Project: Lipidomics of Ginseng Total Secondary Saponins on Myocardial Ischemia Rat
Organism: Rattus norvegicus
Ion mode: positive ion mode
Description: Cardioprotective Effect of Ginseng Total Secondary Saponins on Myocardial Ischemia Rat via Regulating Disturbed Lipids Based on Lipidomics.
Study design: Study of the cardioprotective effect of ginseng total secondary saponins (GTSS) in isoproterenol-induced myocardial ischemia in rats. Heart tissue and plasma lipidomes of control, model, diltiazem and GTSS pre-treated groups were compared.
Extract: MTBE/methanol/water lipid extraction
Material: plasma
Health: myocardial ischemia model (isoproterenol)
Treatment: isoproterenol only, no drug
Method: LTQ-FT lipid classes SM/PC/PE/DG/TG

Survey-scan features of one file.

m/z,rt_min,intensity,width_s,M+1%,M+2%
925.807,16.91,8.2e3,8,-,-
786.601,16.94,2.3e4,58,-,-
930.849,17.02,9.1e4,10,65,23
936.874,17.02,3.9e4,8,65,-
904.793,17.02,1.1e4,7,-,-
956.865,17.03,2.7e4,11,79,-
878.817,17.05,2.5e5,10,58,18
904.833,17.05,2.0e5,11,60,19
852.801,17.05,9.4e4,9,63,26
909.788,17.05,2.1e4,7,-,-
703.501,17.05,1.6e4,15,-,-
632.634,17.07,1.0e4,6,-,-
857.833,17.08,1.0e5,9,58,21
883.772,17.08,2.1e4,10,-,-
925.763,17.10,1.1e4,7,-,-
926.819,17.16,8.2e3,6,-,-
577.519,17.19,1.1e4,12,-,-
879.740,17.20,9.4e3,6,-,-
787.603,17.20,8.7e3,10,-,-
719.541,17.22,1.6e4,29,-,-
717.467,17.23,1.0e4,6,-,-
719.541,17.34,1.7e4,27,-,-
892.832,17.37,2.0e4,9,66,-
921.773,17.37,1.5e4,26,-,-
918.848,17.39,2.0e4,11,72,-
944.864,17.39,1.6e4,7,-,-
810.625,17.39,8.2e3,19,-,-
866.817,17.41,1.8e4,7,-,-
982.881,17.45,7.2e3,7,-,-
703.500,17.48,1.0e4,23,-,-
903.821,17.48,7.7e3,19,-,-
899.792,17.50,8.7e3,9,-,-
1008.897,17.53,7.0e3,7,-,-
403.233,17.58,8.2e3,10,-,-
577.519,17.61,1.1e4,15,-,-
888.874,17.61,8.7e3,8,-,-
717.468,17.70,7.4e3,13,-,-
906.849,17.75,6.1e4,10,-,-
958.880,17.75,4.8e4,10,74,22
589.413,17.75,9.0e3,41,-,-
880.833,17.78,5.7e4,9,66,23
984.896,17.78,2.3e4,12,74,-
932.864,17.79,4.9e4,12,66,-
907.852,17.79,3.2e4,11,30,-
890.854,18.03,1.2e4,8,-,-
681.518,18.03,6.9e3,22,-,-
899.789,18.09,1.1e4,9,-,-
891.856,18.09,1.0e4,6,-,-
972.896,18.12,1.2e4,12,-,-
946.880,18.14,1.9e4,10,55,-
920.864,18.14,1.4e4,12,62,-
894.850,18.14,1.3e4,5,-,-
577.519,18.26,1.1e4,27,-,-
767.563,18.26,1.0e4,9,-,-
924.803,18.26,8.9e3,5,-,-
783.572,18.37,8.5e3,17,-,-
588.410,18.39,2.1e4,133,-,-
900.802,18.39,8.6e3,21,-,-
681.516,18.43,7.6e3,7,-,-
923.790,18.45,1.1e4,22,-,-
986.911,18.48,4.1e4,11,52,-
806.570,18.48,8.6e3,24,-,-
403.233,18.48,8.2e3,23,-,-
901.806,18.48,7.2e3,16,-,-
934.880,18.50,3.3e4,10,46,-
960.896,18.51,4.9e4,12,48,-
909.867,18.51,1.2e4,8,-,-
1012.928,18.53,1.0e4,11,78,-
988.919,18.54,1.0e4,9,-,-
717.467,18.54,8.1e3,10,-,-
908.864,18.56,1.8e4,10,-,-
897.773,18.56,7.1e3,14,-,-
589.413,18.58,7.1e3,5,-,-
767.562,18.61,7.8e3,22,-,-
783.572,18.72,8.0e3,7,-,-
577.519,18.92,1.0e4,27,-,-
974.911,18.94,1.0e4,14,-,-
948.895,18.94,9.9e3,9,-,-
899.790,18.94,9.1e3,30,-,-
922.880,18.94,8.9e3,11,-,-
681.518,18.98,7.9e3,11,-,-
425.215,19.06,1.4e4,17,-,-
413.266,19.13,1.0e4,12,-,-
717.467,19.16,7.9e3,16,-,-
924.803,19.17,7.7e3,23,-,-
783.572,19.22,8.3e3,12,-,-
767.562,19.24,6.9e3,42,-,-
1014.944,19.25,1.0e4,10,-,-
900.803,19.27,7.3e3,21,-,-
403.233,19.28,7.1e3,9,-,-
988.927,19.30,2.3e4,11,54,-
962.912,19.31,2.1e4,11,64,-
936.895,19.31,1.0e4,9,-,-
566.382,19.36,8.2e3,17,-,-
937.899,19.36,7.3e3,11,-,-
897.773,19.57,8.5e3,20,-,-
703.500,19.66,7.9e3,39,-,-
923.790,19.69,1.0e4,41,-,-
681.518,19.75,1.0e4,32,-,-
413.266,19.77,1.2e4,5,-,-
